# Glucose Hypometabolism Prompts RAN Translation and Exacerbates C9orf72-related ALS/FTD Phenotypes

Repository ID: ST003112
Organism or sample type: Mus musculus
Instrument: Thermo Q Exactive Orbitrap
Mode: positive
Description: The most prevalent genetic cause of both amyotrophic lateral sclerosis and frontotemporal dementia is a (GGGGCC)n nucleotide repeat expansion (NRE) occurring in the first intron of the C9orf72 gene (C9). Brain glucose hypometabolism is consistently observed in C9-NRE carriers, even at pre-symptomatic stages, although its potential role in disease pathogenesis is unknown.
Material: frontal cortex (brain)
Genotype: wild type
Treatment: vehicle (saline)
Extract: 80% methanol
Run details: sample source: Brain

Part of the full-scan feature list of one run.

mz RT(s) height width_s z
194.190 219 4.0e4 34 -
158.190 219 3.7e4 39 -
190.158 219 3.4e4 59 -
98.060 219 2.6e4 154 -
97.047 222 9.3e4 15 -
150.058 223 1.0e5 18 -
137.070 223 9.8e4 23 -
162.112 223 2.7e4 36 -
167.092 225 1.6e5 19 1
191.081 225 6.7e4 12 -
143.117 226 8.4e4 29 -
150.127 226 7.4e4 22 -
150.077 226 3.2e4 25 -
127.086 227 2.4e5 25 -
147.076 227 1.1e5 22 -
264.195 227 6.6e4 50 1
188.164 227 2.4e4 31 -
133.076 229 8.2e4 23 -
170.092 229 7.8e4 27 -
288.190 230 2.7e4 29 -
184.205 230 2.2e4 43 -
178.158 231 1.9e5 31 -
224.127 231 5.7e4 42 -
134.071 231 3.2e4 48 -
186.185 233 1.1e5 72 1
224.191 233 2.9e4 30 -
148.096 234 2.1e5 23 1
282.118 234 2.1e4 19 -
188.091 236 3.0e4 27 -
147.091 237 2.7e4 36 -
179.162 237 2.6e4 24 -
250.092 240 3.5e5 19 1
302.195 240 2.5e4 51 -
218.153 241 3.0e4 51 -
246.242 241 2.5e4 79 -
192.137 242 8.0e4 26 -
202.216 242 6.2e4 61 -
118.122 248 1.7e5 20 -
210.176 249 2.3e4 24 -
140.081 250 5.9e4 24 -
256.132 253 8.9e4 39 1
125.107 253 6.7e4 33 -
296.221 253 4.0e4 52 -
202.143 255 4.1e4 61 -
188.143 255 3.6e4 37 -
170.080 256 4.4e4 23 -
164.143 259 3.3e5 28 1
136.112 259 1.5e5 30 -
138.127 259 3.1e4 29 -
75.055 259 3.0e4 14 -
252.195 260 3.0e5 39 -
174.148 260 1.2e5 22 1
199.079 260 5.7e4 16 -
157.169 260 3.3e4 23 -
128.081 260 2.3e4 85 -
149.070 261 1.1e5 24 -
294.205 261 2.2e4 102 -
208.127 263 4.2e4 177 -
217.154 263 3.8e4 37 -
295.164 265 2.3e4 42 -
217.106 265 2.3e4 7 -
252.108 267 1.8e5 22 1
358.205 267 4.2e4 28 -
130.153 267 3.3e4 16 -
247.172 268 1.1e5 31 -
204.138 268 2.7e4 70 -
167.081 269 6.2e4 14 -
253.198 269 5.0e4 39 -
214.122 269 2.8e4 42 -
238.143 269 2.5e4 27 -
112.050 271 9.1e4 22 -
248.163 271 3.7e4 82 -
130.153 272 5.6e4 8 -
130.154 274 7.3e4 8 -
285.130 274 2.3e4 20 -
178.122 275 3.7e5 22 1
162.127 275 8.0e4 30 -
125.090 275 5.3e4 96 -
145.097 276 7.2e4 19 -
166.122 276 4.0e4 22 -
132.165 276 4.0e4 23 -
121.064 276 2.9e4 38 -
130.154 278 8.1e4 17 -
139.017 278 2.4e4 155 -
207.148 278 2.1e4 46 -
184.107 279 2.7e4 93 -
176.143 280 5.2e4 43 -
244.932 282 2.7e4 169 -
156.998 282 2.6e4 13 -
266.137 282 2.1e4 24 -
244.153 283 8.4e4 17 -
199.079 284 1.1e5 13 -
186.127 284 5.6e4 37 -
244.226 284 3.3e4 41 -
319.063 284 2.1e4 11 -
297.082 286 5.3e4 13 -
155.154 286 3.3e4 24 -
145.071 286 3.1e4 12 -
131.089 286 2.9e4 38 -
158.024 286 2.8e4 9 -
